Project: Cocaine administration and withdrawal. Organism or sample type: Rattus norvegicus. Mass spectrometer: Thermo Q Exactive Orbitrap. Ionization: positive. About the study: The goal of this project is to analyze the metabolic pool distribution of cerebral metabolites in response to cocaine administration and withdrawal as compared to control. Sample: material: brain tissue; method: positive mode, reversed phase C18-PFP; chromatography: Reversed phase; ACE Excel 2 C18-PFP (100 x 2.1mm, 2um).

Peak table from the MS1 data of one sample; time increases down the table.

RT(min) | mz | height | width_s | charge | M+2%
5.64 | 613.3 | 3.7e4 | 6 | - | -
5.64 | 692.9 | 3.3e4 | 3 | - | -
5.64 | 717.3 | 3.2e4 | 4 | - | -
5.65 | 684.0 | 3.1e4 | 3 | - | -
5.65 | 590.6 | 2.9e4 | 9 | - | -
5.65 | 879.7 | 2.9e4 | 6 | - | -
5.65 | 632.3 | 2.8e4 | 4 | - | -
5.65 | 179.3 | 2.7e4 | 18 | - | -
5.65 | 707.5 | 2.7e4 | 6 | - | -
5.65 | 327.4 | 9.9e4 | 3 | 1 | -
5.65 | 305.3 | 7.1e4 | 3 | - | -
5.65 | 361.3 | 6.2e4 | 3 | - | -
5.65 | 151.2 | 2.8e4 | 22 | - | -
5.65 | 306.3 | 2.8e4 | 11 | - | -
5.67 | 736.5 | 3.5e4 | 4 | - | -
5.67 | 733.4 | 2.9e4 | 6 | - | -
5.68 | 614.7 | 5.6e4 | 3 | - | -
5.68 | 356.6 | 4.1e4 | 4 | - | -
5.68 | 478.7 | 3.3e4 | 6 | - | -
5.68 | 303.4 | 2.9e4 | 5 | - | -
5.68 | 681.3 | 2.8e4 | 2 | - | -
5.68 | 663.4 | 2.8e4 | 7 | - | -
5.68 | 871.8 | 2.8e4 | 5 | - | -
5.68 | 584.7 | 2.7e4 | 4 | - | -
5.68 | 619.5 | 2.7e4 | 5 | - | -
5.68 | 337.3 | 1.1e5 | 3 | 1 | -
5.68 | 339.3 | 6.0e4 | 3 | - | -
5.68 | 737.1 | 3.7e4 | 2 | - | -
5.68 | 453.3 | 3.0e4 | 3 | - | -
5.68 | 716.4 | 2.9e4 | 18 | - | -
5.68 | 647.5 | 2.8e4 | 6 | - | -
5.68 | 655.2 | 2.7e4 | 4 | - | -
5.68 | 589.3 | 2.6e4 | 10 | - | -
5.69 | 616.6 | 7.7e4 | 2 | - | -
5.69 | 95.7 | 5.2e4 | 2 | - | -
5.69 | 331.4 | 5.1e4 | 2 | - | -
5.69 | 897.8 | 4.3e4 | 4 | - | -
5.69 | 367.2 | 4.1e4 | 4 | - | -
5.69 | 366.3 | 4.1e4 | 3 | - | -
5.69 | 615.4 | 3.9e4 | 3 | - | -
5.69 | 298.3 | 3.7e4 | 4 | - | -
5.69 | 585.3 | 2.8e4 | 8 | - | -
5.69 | 689.5 | 2.7e4 | 8 | - | -
5.69 | 516.3 | 2.7e4 | 3 | - | -
5.70 | 167.1 | 1.1e5 | 22 | - | -
5.70 | 608.4 | 1.1e5 | 18 | - | -
5.70 | 191.2 | 7.6e4 | 17 | - | -
5.70 | 548.1 | 4.8e4 | 4 | - | -
5.70 | 200.2 | 4.1e4 | 18 | - | -
5.70 | 365.3 | 3.7e4 | 4 | - | -
5.70 | 385.3 | 3.3e4 | 6 | - | -
5.70 | 613.7 | 3.3e4 | 6 | - | -
5.70 | 192.3 | 3.2e4 | 15 | - | -
5.70 | 314.3 | 3.1e4 | 20 | - | -
5.70 | 362.3 | 3.0e4 | 9 | - | -
5.70 | 578.3 | 2.8e4 | 2 | - | -
5.70 | 693.4 | 2.8e4 | 3 | - | -
5.70 | 299.3 | 2.8e4 | 11 | - | -
5.70 | 162.1 | 2.7e4 | 17 | - | -
5.71 | 180.2 | 8.4e4 | 22 | - | -
5.71 | 204.2 | 2.8e4 | 19 | - | -
5.72 | 722.2 | 6.1e4 | 3 | 1 | -
5.72 | 383.5 | 3.1e4 | 6 | - | -
5.72 | 268.9 | 3.0e4 | 4 | - | -
5.72 | 797.5 | 2.6e4 | 8 | - | -
5.73 | 380.7 | 1.1e5 | 3 | 1 | -
5.73 | 361.1 | 6.5e4 | 3 | 1 | -
5.74 | 308.3 | 4.0e4 | 5 | - | -
5.74 | 440.2 | 2.8e4 | 2 | - | -
5.74 | 363.2 | 3.7e4 | 4 | - | -
5.75 | 300.2 | 1.0e5 | 2 | - | -
5.75 | 324.2 | 5.1e4 | 2 | - | -
5.75 | 329.3 | 3.8e4 | 3 | - | -
5.76 | 129.2 | 3.2e4 | 23 | - | -
5.76 | 274.8 | 2.9e4 | 7 | - | -
5.78 | 332.1 | 6.8e4 | 3 | 1 | -
5.78 | 288.7 | 4.9e4 | 3 | - | -
5.78 | 268.6 | 2.7e4 | 2 | - | -
5.80 | 632.1 | 4.0e4 | 3 | - | -
5.80 | 922.5 | 3.9e4 | 20 | - | -
5.80 | 234.1 | 2.6e4 | 22 | - | -
5.81 | 185.3 | 9.1e4 | 22 | - | -
5.81 | 874.5 | 6.5e4 | 6 | - | -
5.81 | 160.3 | 4.5e4 | 19 | - | -
5.81 | 187.1 | 4.3e4 | 17 | - | -
5.81 | 598.1 | 4.1e4 | 5 | - | -
5.81 | 675.6 | 4.0e4 | 3 | - | -
5.81 | 409.6 | 3.9e4 | 3 | - | -
5.81 | 908.1 | 3.2e4 | 2 | - | -
5.81 | 692.3 | 3.2e4 | 6 | - | -
5.81 | 647.5 | 3.0e4 | 5 | - | -
5.81 | 406.1 | 2.9e4 | 5 | - | -
5.81 | 491.5 | 2.7e4 | 8 | - | -
5.81 | 479.5 | 2.7e4 | 6 | - | -
5.81 | 375.1 | 5.7e4 | 3 | - | -
5.81 | 104.3 | 5.6e4 | 4 | - | -
5.81 | 408.2 | 5.3e4 | 1 | - | -
5.81 | 611.3 | 4.6e4 | 20 | - | -
5.81 | 284.4 | 4.5e4 | 3 | - | -
5.81 | 582.2 | 4.3e4 | 2 | 1 | -
5.81 | 409.2 | 3.6e4 | 4 | - | -
5.81 | 860.5 | 3.4e4 | 6 | - | -
5.81 | 641.2 | 3.1e4 | 6 | - | -
5.81 | 466.5 | 3.1e4 | 2 | - | -
5.81 | 613.4 | 3.0e4 | 9 | - | -
5.81 | 406.6 | 2.9e4 | 6 | - | -
5.81 | 822.4 | 2.9e4 | 8 | - | -
5.81 | 432.3 | 2.8e4 | 5 | - | -
5.82 | 416.7 | 7.5e4 | 4 | - | -
5.82 | 815.7 | 6.9e4 | 3 | 1 | 28
5.82 | 641.7 | 5.6e4 | 9 | - | -
5.82 | 374.2 | 5.6e4 | 4 | - | -
5.82 | 905.9 | 4.2e4 | 9 | 1 | -
5.82 | 368.7 | 4.1e4 | 7 | - | -
5.82 | 405.5 | 3.8e4 | 3 | - | -
5.82 | 633.3 | 3.7e4 | 7 | - | -
5.82 | 397.3 | 3.6e4 | 5 | - | -
5.82 | 605.4 | 3.3e4 | 26 | - | -
5.82 | 217.2 | 3.0e4 | 14 | - | -
5.82 | 887.5 | 2.7e4 | 9 | - | -
5.83 | 609.4 | 6.8e4 | 20 | - | -
5.83 | 903.7 | 6.2e4 | 5 | - | -
5.83 | 601.7 | 2.9e4 | 3 | - | -
5.83 | 615.6 | 2.9e4 | 6 | - | -
5.84 | 881.8 | 5.7e4 | 5 | 1 | -
5.84 | 649.5 | 4.0e4 | 4 | - | -
5.84 | 624.2 | 3.8e4 | 3 | - | -
5.84 | 593.4 | 3.6e4 | 15 | - | -
5.84 | 923.6 | 3.3e4 | 8 | 1 | -
5.84 | 709.6 | 2.8e4 | 4 | - | -
5.84 | 535.6 | 2.7e4 | 4 | - | -
5.84 | 621.3 | 9.3e4 | 2 | 1 | -
5.84 | 877.7 | 6.7e4 | 5 | - | -
5.84 | 373.0 | 6.4e4 | 4 | - | -
5.84 | 623.1 | 4.9e4 | 3 | - | -
5.84 | 620.5 | 4.7e4 | 4 | - | -
5.85 | 642.2 | 8.2e4 | 5 | 1 | 22
5.85 | 610.3 | 7.8e4 | 15 | - | -
5.85 | 619.3 | 6.1e4 | 4 | - | -
5.85 | 904.7 | 4.8e4 | 5 | - | -
5.85 | 885.0 | 4.6e4 | 2 | - | -
5.85 | 603.4 | 4.4e4 | 3 | - | -
5.85 | 660.3 | 4.3e4 | 5 | - | -
5.85 | 283.2 | 4.1e4 | 4 | - | -
5.85 | 399.3 | 3.9e4 | 4 | - | -
5.85 | 193.1 | 3.5e4 | 9 | - | -
5.85 | 407.5 | 3.3e4 | 3 | - | -
5.85 | 802.8 | 3.1e4 | 3 | - | -
5.85 | 384.3 | 3.0e4 | 4 | - | -
5.85 | 478.8 | 2.7e4 | 6 | - | -
5.85 | 865.4 | 2.7e4 | 9 | - | -
5.86 | 393.4 | 9.1e4 | 3 | - | -
5.86 | 372.2 | 7.3e4 | 4 | - | -
5.86 | 358.6 | 5.9e4 | 2 | - | -
5.86 | 618.3 | 3.2e4 | 3 | - | -
5.86 | 694.7 | 2.8e4 | 4 | 1 | -
5.86 | 518.1 | 2.6e4 | 3 | - | -
5.87 | 737.7 | 5.5e4 | 2 | - | -
5.87 | 387.4 | 4.9e4 | 3 | - | -
5.87 | 998.7 | 4.1e4 | 1 | - | -
5.87 | 883.9 | 2.8e4 | 8 | - | -
5.87 | 750.6 | 3.0e4 | 5 | 1 | -
5.90 | 256.9 | 3.8e4 | 5 | - | -
5.91 | 283.2 | 2.8e4 | 2 | - | -
5.92 | 882.5 | 4.9e4 | 3 | 1 | -
5.92 | 510.9 | 4.7e4 | 3 | - | -
5.92 | 456.0 | 4.0e4 | 6 | - | -
5.93 | 494.6 | 5.2e4 | 5 | - | -
5.93 | 408.6 | 3.9e4 | 1 | - | -
5.93 | 497.3 | 3.2e4 | 2 | - | -
5.93 | 824.9 | 2.6e4 | 3 | - | -
5.93 | 603.5 | 8.6e4 | 3 | 1 | -
5.93 | 801.2 | 6.8e4 | 3 | - | -
5.93 | 484.3 | 5.5e4 | 4 | - | -
5.93 | 510.3 | 4.5e4 | 6 | - | -
5.93 | 483.2 | 4.4e4 | 5 | - | -
5.93 | 429.8 | 4.3e4 | 5 | - | -
5.93 | 852.4 | 3.6e4 | 5 | 1 | -
5.93 | 799.2 | 3.4e4 | 3 | - | -
5.93 | 795.6 | 3.3e4 | 4 | - | -
5.94 | 153.2 | 7.7e4 | 4 | - | -
5.94 | 801.6 | 6.3e4 | 5 | - | -
5.94 | 413.8 | 4.3e4 | 2 | - | -
5.94 | 864.9 | 3.5e4 | 5 | - | -
5.94 | 799.7 | 3.5e4 | 3 | - | -
5.94 | 927.1 | 3.3e4 | 1 | 1 | -
5.94 | 934.4 | 3.2e4 | 3 | - | -
5.94 | 888.5 | 2.9e4 | 3 | 1 | -
5.94 | 821.2 | 2.7e4 | 2 | - | -
5.95 | 827.2 | 1.2e5 | 4 | - | -
5.95 | 801.9 | 1.1e5 | 3 | - | -
5.95 | 818.6 | 8.3e4 | 3 | - | -
5.95 | 604.2 | 7.8e4 | 4 | - | -
5.95 | 96.2 | 7.0e4 | 2 | - | -
5.95 | 483.9 | 6.0e4 | 3 | - | -
5.95 | 459.3 | 5.2e4 | 4 | 1 | -
5.95 | 893.3 | 4.4e4 | 2 | - | -
5.95 | 485.0 | 4.2e4 | 5 | - | -
5.95 | 881.5 | 4.1e4 | 2 | - | -
5.95 | 848.2 | 3.9e4 | 2 | - | -
5.95 | 817.1 | 3.7e4 | 2 | - | -
5.95 | 618.6 | 3.3e4 | 5 | - | -
5.95 | 943.3 | 3.2e4 | 3 | - | -
5.95 | 857.0 | 3.1e4 | 4 | - | -
5.95 | 399.2 | 2.8e4 | 3 | - | -
5.95 | 513.2 | 2.6e4 | 4 | - | -
5.96 | 440.2 | 7.4e4 | 5 | - | -
5.96 | 495.0 | 7.2e4 | 2 | - | -
5.96 | 891.0 | 7.0e4 | 3 | 1 | -
5.96 | 612.2 | 5.2e4 | 4 | - | -
5.96 | 527.1 | 4.8e4 | 3 | - | -
5.96 | 825.4 | 4.1e4 | 3 | - | -
5.96 | 681.7 | 4.1e4 | 3 | - | -
5.96 | 526.0 | 3.9e4 | 6 | - | -
5.96 | 479.6 | 3.0e4 | 2 | - | -
5.96 | 512.2 | 2.9e4 | 2 | - | -
5.96 | 409.5 | 1.1e5 | 4 | - | -
5.96 | 528.3 | 9.6e4 | 3 | - | -
5.96 | 625.4 | 8.8e4 | 2 | - | -
5.96 | 611.4 | 7.2e4 | 6 | - | -
5.96 | 453.2 | 6.4e4 | 4 | - | -
5.96 | 530.6 | 4.2e4 | 6 | - | -
5.96 | 945.8 | 3.3e4 | 5 | 1 | -
5.96 | 942.5 | 3.2e4 | 2 | - | -
5.96 | 875.6 | 3.1e4 | 3 | - | -
5.96 | 729.0 | 3.1e4 | 2 | - | -
5.96 | 848.6 | 2.8e4 | 5 | - | -
5.97 | 626.1 | 7.0e4 | 2 | 1 | -
5.97 | 530.2 | 4.0e4 | 6 | - | -
5.97 | 896.5 | 3.1e4 | 2 | - | -
5.97 | 687.5 | 2.6e4 | 10 | - | -
5.98 | 426.2 | 8.2e4 | 5 | - | -
5.98 | 505.3 | 8.1e4 | 3 | 1 | -
5.98 | 507.3 | 6.7e4 | 4 | - | -
5.98 | 508.1 | 4.9e4 | 3 | 1 | -
5.98 | 427.2 | 4.1e4 | 2 | - | -
5.98 | 504.3 | 4.1e4 | 3 | - | -
6.00 | 804.2 | 1.2e5 | 1 | - | -
6.00 | 549.3 | 2.8e4 | 5 | - | -
6.00 | 388.1 | 2.7e4 | 15 | - | -
6.00 | 468.9 | 2.6e4 | 3 | - | -
6.01 | 328.1 | 1.1e5 | 4 | - | -
6.01 | 96.2 | 1.1e5 | 3 | - | -
6.01 | 191.2 | 4.4e4 | 15 | - | -
6.01 | 315.8 | 4.1e4 | 6 | - | -
6.01 | 286.3 | 3.4e4 | 4 | - | -
6.01 | 532.6 | 3.3e4 | 3 | - | -
6.01 | 425.9 | 3.1e4 | 4 | - | -
6.01 | 535.4 | 2.8e4 | 6 | - | -
6.01 | 230.1 | 2.7e4 | 7 | - | -
6.02 | 274.7 | 1.0e5 | 4 | - | -
6.02 | 314.8 | 8.6e4 | 6 | - | -
6.02 | 334.7 | 8.5e4 | 4 | 1 | 24
6.02 | 326.1 | 7.4e4 | 4 | - | -
6.02 | 281.2 | 5.1e4 | 3 | - | -
6.02 | 408.5 | 4.4e4 | 4 | - | -
6.02 | 273.0 | 4.2e4 | 8 | - | -
6.02 | 390.9 | 4.2e4 | 5 | - | -
6.02 | 316.7 | 3.9e4 | 5 | - | -
6.02 | 536.3 | 3.4e4 | 5 | - | -
6.02 | 533.5 | 3.2e4 | 8 | - | -
6.02 | 532.2 | 3.2e4 | 7 | - | -
6.02 | 320.8 | 3.0e4 | 7 | - | -
6.02 | 563.9 | 2.9e4 | 4 | - | -
6.02 | 524.4 | 2.8e4 | 5 | - | -
6.02 | 539.5 | 2.7e4 | 5 | - | -
6.02 | 242.9 | 6.4e4 | 5 | - | -
6.02 | 256.2 | 6.4e4 | 6 | - | -
6.02 | 286.9 | 5.4e4 | 5 | - | -
6.02 | 271.0 | 5.1e4 | 7 | - | -
6.02 | 298.9 | 4.6e4 | 3 | - | -
6.02 | 320.0 | 4.1e4 | 5 | - | -
6.02 | 229.1 | 4.0e4 | 4 | - | -
6.02 | 192.2 | 3.9e4 | 5 | - | -
6.02 | 424.1 | 3.8e4 | 4 | - | -
6.02 | 384.7 | 3.8e4 | 5 | - | -
6.02 | 356.9 | 3.6e4 | 4 | - | -
6.02 | 534.5 | 3.5e4 | 2 | - | -
6.02 | 428.6 | 3.4e4 | 3 | - | -
6.02 | 227.1 | 3.2e4 | 16 | - | -
6.02 | 383.0 | 2.9e4 | 5 | - | -
6.02 | 356.0 | 2.9e4 | 3 | - | -
6.02 | 358.8 | 2.8e4 | 2 | - | -
6.02 | 245.0 | 2.8e4 | 6 | - | -
6.02 | 407.8 | 2.8e4 | 6 | - | -
6.02 | 566.3 | 2.7e4 | 3 | - | -
6.02 | 304.9 | 2.7e4 | 5 | - | -
6.03 | 262.9 | 8.4e4 | 3 | 1 | -
6.03 | 251.1 | 7.9e4 | 5 | - | -
6.03 | 314.0 | 7.3e4 | 7 | - | -
6.03 | 203.0 | 7.1e4 | 6 | - | -
6.03 | 409.0 | 6.1e4 | 5 | - | -
6.03 | 274.1 | 5.3e4 | 9 | - | -
6.03 | 248.9 | 4.4e4 | 2 | 1 | -
6.03 | 210.9 | 4.3e4 | 5 | - | -
6.03 | 318.8 | 4.2e4 | 7 | - | -
6.03 | 424.7 | 4.1e4 | 6 | - | -
6.03 | 538.3 | 4.0e4 | 4 | - | -
6.03 | 606.3 | 3.8e4 | 16 | - | -
6.03 | 322.8 | 3.7e4 | 4 | - | -
6.03 | 354.9 | 3.5e4 | 5 | - | -
6.03 | 287.4 | 3.4e4 | 6 | - | -
6.03 | 279.1 | 3.2e4 | 13 | - | -
6.03 | 312.4 | 3.2e4 | 2 | - | -
6.03 | 554.2 | 3.1e4 | 3 | - | -
6.03 | 451.3 | 2.8e4 | 5 | - | -
6.03 | 422.1 | 2.7e4 | 4 | - | -
6.03 | 431.4 | 2.6e4 | 4 | - | -
6.04 | 607.6 | 6.7e4 | 13 | - | -
6.04 | 302.4 | 6.3e4 | 3 | - | -
6.04 | 385.1 | 3.3e4 | 6 | - | -
6.04 | 317.8 | 3.3e4 | 4 | - | -
6.04 | 284.0 | 3.0e4 | 4 | - | -
6.04 | 486.2 | 2.7e4 | 8 | - | -
6.04 | 425.2 | 2.7e4 | 4 | - | -
6.04 | 325.0 | 2.6e4 | 6 | - | -
6.04 | 757.1 | 2.8e4 | 9 | - | -
6.05 | 268.1 | 5.9e4 | 6 | - | -
6.05 | 313.1 | 4.3e4 | 3 | - | -
6.05 | 860.0 | 3.4e4 | 4 | - | -
6.05 | 855.3 | 2.8e4 | 6 | - | -
6.06 | 609.4 | 8.5e4 | 15 | - | -
6.06 | 160.4 | 5.7e4 | 8 | - | -
6.06 | 602.4 | 3.8e4 | 13 | - | -
6.06 | 577.2 | 3.1e4 | 7 | - | -
6.06 | 401.1 | 2.7e4 | 5 | - | -
6.07 | 604.4 | 5.5e4 | 11 | - | -
6.07 | 414.0 | 4.0e4 | 11 | - | -
6.07 | 691.5 | 3.3e4 | 4 | - | -
6.07 | 566.5 | 3.0e4 | 4 | - | -
6.07 | 376.1 | 2.9e4 | 18 | - | -
6.07 | 595.4 | 2.7e4 | 13 | - | -
6.07 | 288.2 | 8.1e4 | 5 | - | -
6.07 | 414.9 | 7.3e4 | 3 | 1 | -
6.07 | 95.9 | 6.1e4 | 3 | - | -
6.07 | 871.8 | 4.3e4 | 5 | - | -
6.07 | 822.4 | 4.2e4 | 13 | - | -
6.07 | 593.4 | 3.4e4 | 9 | - | -
6.08 | 642.1 | 7.4e4 | 12 | - | -
6.08 | 638.2 | 4.3e4 | 12 | - | -
6.08 | 823.5 | 4.1e4 | 11 | 1 | -
6.08 | 861.5 | 4.0e4 | 14 | 1 | -
6.08 | 796.3 | 4.0e4 | 12 | 1 | -
6.08 | 404.9 | 3.9e4 | 6 | - | -
6.08 | 662.7 | 3.7e4 | 3 | - | -
6.08 | 684.4 | 3.5e4 | 4 | - | -
6.08 | 568.6 | 3.5e4 | 4 | - | -
6.08 | 520.1 | 3.5e4 | 3 | - | -
6.08 | 592.3 | 3.3e4 | 15 | - | -
6.08 | 637.3 | 3.3e4 | 11 | - | -
6.08 | 437.7 | 3.2e4 | 6 | - | -
6.08 | 494.5 | 3.0e4 | 4 | - | -
6.08 | 656.6 | 3.0e4 | 5 | - | -
6.08 | 881.7 | 2.9e4 | 7 | 1 | -
6.08 | 596.4 | 2.9e4 | 8 | - | -
6.09 | 300.7 | 8.6e4 | 3 | - | -
6.09 | 412.9 | 8.2e4 | 4 | - | -
6.09 | 643.2 | 5.2e4 | 6 | - | -
6.09 | 922.5 | 4.5e4 | 16 | - | -
6.09 | 663.3 | 4.4e4 | 3 | - | -
6.09 | 692.1 | 4.2e4 | 16 | - | -
6.09 | 658.2 | 4.1e4 | 5 | - | -
6.09 | 591.3 | 3.9e4 | 15 | - | -
6.09 | 393.2 | 3.7e4 | 3 | - | -
6.09 | 806.4 | 3.7e4 | 2 | - | -
6.09 | 489.5 | 3.5e4 | 3 | 1 | -
6.09 | 659.2 | 3.4e4 | 6 | 1 | -
6.09 | 663.9 | 3.1e4 | 5 | - | -
6.09 | 693.3 | 3.1e4 | 12 | - | -
6.10 | 641.5 | 6.2e4 | 3 | - | -
6.10 | 848.5 | 2.7e4 | 11 | 1 | -
6.10 | 402.3 | 3.6e4 | 10 | - | -
6.10 | 418.9 | 2.6e4 | 3 | - | -
6.11 | 368.7 | 3.9e4 | 5 | - | -
6.12 | 338.4 | 7.1e4 | 3 | 1 | -
6.12 | 987.0 | 3.9e4 | 3 | - | -
6.12 | 308.2 | 3.1e4 | 5 | - | -
6.13 | 300.4 | 9.1e4 | 13 | - | -
6.13 | 985.9 | 3.2e4 | 2 | - | -
6.13 | 275.0 | 3.2e4 | 4 | - | -
6.13 | 282.0 | 7.0e4 | 9 | - | -
6.13 | 410.7 | 3.5e4 | 4 | - | -
6.13 | 700.3 | 3.5e4 | 8 | - | -
6.14 | 603.6 | 2.7e4 | 6 | - | -
6.14 | 654.1 | 2.6e4 | 19 | - | -
6.15 | 313.1 | 5.2e4 | 5 | - | -
6.16 | 314.3 | 1.0e5 | 6 | - | -
6.16 | 96.1 | 9.3e4 | 3 | - | -
6.16 | 610.3 | 6.7e4 | 16 | - | -
6.16 | 234.0 | 4.8e4 | 26 | - | -
6.16 | 232.1 | 2.7e4 | 19 | - | -
6.16 | 684.1 | 2.6e4 | 5 | - | -
6.17 | 923.5 | 3.8e4 | 7 | - | -
6.17 | 281.3 | 3.8e4 | 8 | - | -
6.17 | 665.4 | 1.0e5 | 5 | - | -
6.17 | 313.3 | 4.1e4 | 8 | - | -
6.17 | 302.1 | 2.6e4 | 8 | - | -
6.19 | 288.1 | 7.4e4 | 5 | - | -
6.19 | 254.1 | 5.0e4 | 8 | - | -
6.20 | 860.5 | 5.7e4 | 13 | - | -
